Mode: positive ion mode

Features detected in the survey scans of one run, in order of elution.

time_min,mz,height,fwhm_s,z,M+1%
16.31,683.273,7.4e1,10,-,-
16.31,698.315,5.8e1,8,-,-
16.31,1247.567,5.6e1,6,-,-
16.31,697.296,3.8e1,5,-,-
16.32,1257.555,1.1e2,6,1,78
16.32,687.271,8.5e1,11,-,-
16.32,648.317,8.0e1,7,1,49
16.32,1245.557,7.7e1,8,-,-
16.32,662.293,7.0e1,6,1,68
16.32,728.286,6.3e1,5,1,55
16.32,1280.564,6.0e1,6,1,42
16.32,717.280,5.3e1,4,-,-
16.33,680.307,9.7e1,6,1,50
16.33,664.309,9.1e1,5,-,-
16.33,713.287,7.7e1,7,-,-
16.33,665.310,7.6e1,6,-,-
16.33,679.291,5.0e1,8,-,-
16.33,1263.569,4.9e1,6,-,-
16.33,713.190,4.2e1,4,1,59
16.34,712.292,1.2e2,7,-,-
16.34,696.297,9.2e1,8,1,41
16.34,646.285,9.0e1,5,-,-
16.34,683.284,8.4e1,6,1,62
16.34,710.289,6.0e1,4,-,-
16.34,715.196,5.4e1,3,-,-
16.34,711.282,4.3e1,7,-,-
16.34,744.286,3.4e1,6,-,-
16.35,1229.563,1.3e2,7,-,-
16.35,667.278,1.2e2,8,1,58
16.35,691.284,6.2e1,9,-,-
16.35,749.163,4.7e1,8,-,-
16.35,659.278,3.8e1,7,-,-
16.36,670.274,3.9e1,8,-,-
16.36,721.284,3.5e1,5,1,63
16.37,703.281,5.8e1,9,-,-
16.37,257.124,4.0e1,5,-,-
16.38,653.275,1.2e2,11,1,66
16.38,876.661,4.7e1,4,-,-
16.39,567.431,1.2e2,5,1,49
16.39,307.224,8.6e1,6,-,-
16.39,1015.454,4.9e1,5,1,54
16.39,604.268,4.8e1,5,-,-
16.39,954.608,4.4e1,6,-,-
16.39,100.507,3.5e1,16,-,-
16.40,947.505,1.1e2,6,1,66
16.40,335.255,1.0e2,6,-,-
16.40,832.635,8.9e1,6,1,44
16.40,905.473,4.5e1,4,-,-
16.40,146.979,4.2e1,4,-,-
16.40,609.555,3.6e1,6,-,-
16.40,308.229,3.2e1,4,-,-
16.41,541.382,8.9e1,5,1,44
16.41,307.220,8.2e1,5,-,-
16.41,501.351,7.2e1,6,1,34
16.41,934.529,4.3e1,5,-,-
16.41,729.492,4.1e1,5,-,-
16.41,952.577,3.7e1,5,-,-
16.41,609.038,3.4e1,4,-,-
16.41,837.580,3.3e1,5,-,-
16.41,788.603,1.1e2,6,1,56
16.41,607.527,6.6e1,6,-,-
16.41,461.315,6.5e1,5,-,-
16.41,901.524,4.2e1,3,-,-
16.41,610.046,3.3e1,3,-,-
16.42,554.509,6.1e1,7,-,-
16.43,716.561,1.3e2,7,1,42
16.43,756.544,5.9e1,8,-,-
16.43,969.573,5.3e1,3,-,-
16.43,826.549,5.0e1,3,-,-
16.43,820.469,4.2e1,4,1,56
16.43,825.416,4.1e1,3,-,-
16.44,744.577,1.2e2,7,-,-
16.44,860.482,5.4e1,7,1,49
16.44,964.607,5.4e1,7,-,-
16.45,749.514,5.9e1,3,1,64
16.45,948.516,3.5e1,3,-,-
16.46,629.271,8.8e1,6,-,-
16.46,700.551,1.1e2,6,1,41
16.46,716.568,8.5e1,4,-,-
16.46,589.483,4.1e1,5,-,-
16.47,611.271,3.7e1,6,-,-
16.49,808.550,4.6e1,5,1,47
16.49,177.053,3.3e1,17,-,-
16.50,144.982,9.4e1,37,-,-
16.50,111.017,3.4e1,14,-,-
16.51,656.521,9.6e1,6,-,-
16.51,657.533,4.6e1,6,-,-
16.51,672.281,4.0e1,6,-,-
16.51,589.477,3.6e1,5,1,39
16.52,103.957,7.5e1,36,-,-
16.52,188.958,4.4e1,20,-,-
16.53,579.253,1.3e2,5,1,36
16.53,613.486,9.2e1,6,-,-
16.53,170.095,3.3e1,15,-,-
16.54,637.278,6.8e1,3,-,-
16.54,181.119,4.0e1,8,-,-
16.54,335.261,3.4e1,4,-,-
16.55,437.141,6.5e1,10,-,-
16.57,762.503,8.2e1,6,1,56
16.57,583.426,7.5e1,5,1,31
